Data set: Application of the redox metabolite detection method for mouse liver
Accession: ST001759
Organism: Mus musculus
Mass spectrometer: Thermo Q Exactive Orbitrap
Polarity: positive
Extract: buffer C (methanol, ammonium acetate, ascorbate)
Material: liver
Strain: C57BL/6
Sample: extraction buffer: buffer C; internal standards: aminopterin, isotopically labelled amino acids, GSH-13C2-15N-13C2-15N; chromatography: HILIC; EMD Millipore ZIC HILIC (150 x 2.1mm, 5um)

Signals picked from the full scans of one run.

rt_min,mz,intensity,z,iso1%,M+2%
10.43,277.139,1.3e5,-,-,-
10.43,234.077,9.7e4,-,-,-
10.43,274.990,5.4e4,-,-,-
10.43,165.087,5.3e4,-,-,-
10.43,129.139,4.8e4,-,-,-
10.43,226.159,3.8e4,-,-,-
10.43,684.202,3.8e4,-,-,-
10.43,253.180,3.2e4,-,-,-
10.43,169.134,3.2e4,-,-,-
10.43,136.950,3.2e4,-,-,-
10.43,232.043,2.9e4,-,-,-
10.43,183.102,2.7e4,-,-,-
10.43,252.159,2.2e4,-,-,-
10.47,262.151,1.4e5,-,-,-
10.47,204.134,5.6e4,-,-,-
10.47,239.014,4.0e4,-,-,-
10.47,220.182,2.4e4,-,-,-
10.51,232.140,1.7e5,-,-,-
10.51,490.074,8.6e4,-,-,-
10.51,178.993,4.5e4,-,-,-
10.51,221.077,4.4e4,-,-,-
10.51,463.147,3.9e4,-,-,-
10.51,234.144,3.5e4,-,-,-
10.51,176.165,2.5e4,-,-,-
10.54,164.008,2.3e5,-,-,-
10.54,185.990,1.3e5,-,-,-
10.54,323.145,5.9e4,-,-,-
10.54,408.272,3.9e4,-,-,-
10.54,305.027,3.4e4,-,-,-
10.54,305.949,3.3e4,-,-,-
10.54,205.035,3.1e4,-,-,-
10.54,150.027,3.0e4,-,-,-
10.54,208.191,2.9e4,-,-,-
10.54,357.283,2.8e4,-,-,-
10.54,195.088,2.7e4,-,-,-
10.54,118.069,2.7e4,-,-,-
10.54,237.170,2.3e4,-,-,-
10.54,251.070,2.2e4,-,-,-
10.58,203.007,7.7e4,-,-,-
10.58,354.139,7.6e4,-,-,-
10.58,283.967,7.3e4,-,-,-
10.58,424.038,4.8e4,-,-,-
10.58,120.966,4.7e4,-,-,-
10.58,112.051,4.5e4,-,-,-
10.58,446.178,4.0e4,-,-,-
10.58,297.916,3.9e4,-,-,-
10.58,220.004,3.7e4,-,-,-
10.58,220.925,3.4e4,-,-,-
10.58,209.154,3.4e4,-,-,-
10.58,195.968,2.8e4,-,-,-
10.58,512.415,2.6e4,-,-,-
10.62,262.907,1.7e5,-,-,-
10.62,218.984,1.3e5,-,-,-
10.62,346.040,9.7e4,-,-,-
10.62,263.123,9.4e4,-,-,-
10.62,402.056,6.6e4,-,-,-
10.62,268.103,6.0e4,-,-,-
10.62,430.861,5.6e4,-,-,-
10.62,395.058,5.5e4,-,-,-
10.62,316.961,5.1e4,-,-,-
10.62,300.891,5.1e4,-,-,-
10.62,382.865,4.3e4,-,-,-
10.62,176.962,4.0e4,-,-,-
10.62,260.010,3.8e4,-,-,-
10.62,300.983,3.6e4,-,-,-
10.62,580.322,3.6e4,-,-,-
10.62,431.384,3.4e4,-,-,-
10.62,304.175,3.3e4,-,-,-
10.62,446.020,3.0e4,-,-,-
10.62,179.064,3.0e4,-,-,-
10.62,178.036,2.9e4,-,-,-
10.62,425.044,2.8e4,-,-,-
10.62,177.958,2.7e4,-,-,-
10.65,305.001,2.0e5,-,-,-
10.65,402.160,1.1e5,-,-,-
10.65,380.858,8.6e4,-,-,-
10.65,278.063,8.1e4,-,-,-
10.65,145.050,6.9e4,-,-,-
10.65,424.959,6.4e4,-,-,-
10.65,373.911,6.3e4,-,-,-
10.65,335.135,5.5e4,-,-,-
10.65,494.938,5.5e4,-,-,-
10.65,452.844,5.1e4,-,-,-
10.65,217.950,5.1e4,-,-,-
10.65,298.992,4.8e4,-,-,-
10.65,275.934,4.4e4,-,-,-
10.65,190.050,4.4e4,-,-,-
10.65,265.179,3.8e4,-,-,-
10.65,340.268,3.7e4,-,-,-
10.65,357.933,3.3e4,-,-,-
10.65,141.091,3.3e4,-,-,-
10.65,379.915,2.8e4,-,-,-
10.65,474.825,2.8e4,-,-,-
10.65,354.867,2.7e4,-,-,-
10.69,109.028,1.6e5,-,-,-
10.69,357.055,9.2e4,-,-,-
10.69,207.005,8.5e4,-,-,-
10.69,402.977,8.4e4,-,-,-
10.69,229.235,4.2e4,-,-,-
10.69,260.053,4.1e4,-,-,-
10.69,360.996,3.9e4,-,-,-
10.69,310.132,3.4e4,-,-,-
10.69,236.994,3.2e4,-,-,-
10.69,340.393,2.2e4,-,-,-
10.72,631.149,1.9e5,1,20,-
10.72,306.095,1.0e5,-,-,-
10.72,653.131,7.1e4,-,-,-
10.72,263.052,4.9e4,-,-,-
10.72,543.049,3.8e4,-,-,-
10.72,169.086,3.6e4,-,-,-
10.72,320.975,2.9e4,-,-,-
10.72,180.045,2.5e4,-,-,-
10.72,332.999,2.5e4,-,-,-
10.76,276.155,1.1e5,-,-,-
10.76,127.039,3.2e4,-,-,-
10.76,327.078,3.2e4,-,-,-
10.76,169.134,2.7e4,-,-,-
10.76,122.060,2.6e4,-,-,-
10.76,127.075,2.4e4,-,-,-
10.76,414.884,2.4e4,-,-,-
10.80,290.134,1.0e5,-,-,-
10.80,225.016,7.4e4,-,-,-
10.80,245.056,7.2e4,-,-,-
10.80,219.134,6.3e4,-,-,-
10.80,432.988,6.0e4,-,-,-
10.80,442.930,4.5e4,-,-,-
10.80,464.912,4.3e4,-,-,-
10.83,527.158,1.4e5,-,-,-
10.83,140.995,1.3e5,-,-,-
10.83,336.105,1.2e5,-,-,-
10.83,335.011,1.2e5,-,-,-
10.83,522.203,1.0e5,-,-,-
10.83,290.063,7.1e4,-,-,-
10.83,255.026,7.0e4,-,-,-
10.83,372.951,7.0e4,-,-,-
10.83,291.047,4.5e4,-,-,-
10.83,191.010,4.5e4,-,-,-
10.83,573.060,4.4e4,-,-,-
10.83,421.321,3.8e4,-,-,-
10.83,178.123,2.5e4,-,-,-
10.83,244.191,2.5e4,-,-,-
10.83,183.102,2.3e4,-,-,-
10.87,233.149,2.2e5,-,-,-
10.87,180.087,2.0e5,-,-,-
10.87,389.132,1.2e5,-,-,-
10.87,214.047,1.0e5,-,-,-
10.87,144.102,9.0e4,-,-,-
10.87,231.011,7.4e4,-,-,-
10.87,146.081,7.4e4,-,-,-
10.87,139.039,6.6e4,-,-,-
10.87,210.196,5.4e4,-,-,-
10.87,236.029,5.2e4,-,-,-
10.87,338.144,4.8e4,-,-,-
10.87,158.118,4.3e4,-,-,-
10.87,543.033,4.3e4,-,-,-
10.87,262.050,4.2e4,-,-,-
10.87,216.018,4.1e4,-,-,-
10.87,294.227,4.0e4,-,-,-
10.87,185.092,3.4e4,-,-,-
10.87,415.211,3.2e4,-,-,-
10.87,169.122,3.0e4,-,-,-
10.87,141.066,3.0e4,-,-,-
10.87,142.086,2.8e4,-,-,-
10.87,240.142,2.7e4,-,-,-
10.87,325.113,2.7e4,-,-,-
10.87,488.300,2.3e4,-,-,-
10.91,205.082,6.1e4,-,-,-
10.91,469.050,5.2e4,-,-,-
10.91,268.967,3.6e4,-,-,-
10.91,391.007,3.5e4,-,-,-
10.91,570.456,3.5e4,-,-,-
10.91,372.066,2.9e4,-,-,-
10.91,369.428,2.5e4,-,-,-
10.94,181.008,2.2e5,-,-,-
10.94,529.970,1.4e5,1,25,-
10.94,303.047,6.6e4,-,-,-
10.94,482.997,6.5e4,-,-,-
10.94,285.121,3.9e4,-,-,-
10.94,157.134,3.4e4,-,-,-
10.94,173.165,3.3e4,-,-,-
10.94,162.998,3.1e4,-,-,-
10.94,177.091,2.5e4,-,-,-
10.98,139.018,1.6e5,-,-,-
10.98,654.061,1.2e5,-,-,-
10.98,291.155,7.3e4,-,-,-
10.98,255.101,5.1e4,-,-,-
10.98,74.098,5.1e4,-,-,-
10.98,251.070,3.0e4,-,-,-
10.98,758.220,2.9e4,-,-,-
10.98,332.005,2.5e4,-,-,-
10.98,336.310,2.4e4,-,-,-
11.02,611.026,2.0e5,1,17,-
11.02,426.991,1.7e5,-,-,-
11.02,253.118,8.5e4,-,-,-
11.02,274.975,7.1e4,-,-,-
11.02,570.999,6.1e4,-,-,-
11.02,319.113,3.9e4,-,-,-
11.02,627.948,3.8e4,-,-,-
11.02,236.076,3.7e4,-,-,-
11.02,250.188,3.6e4,-,-,-
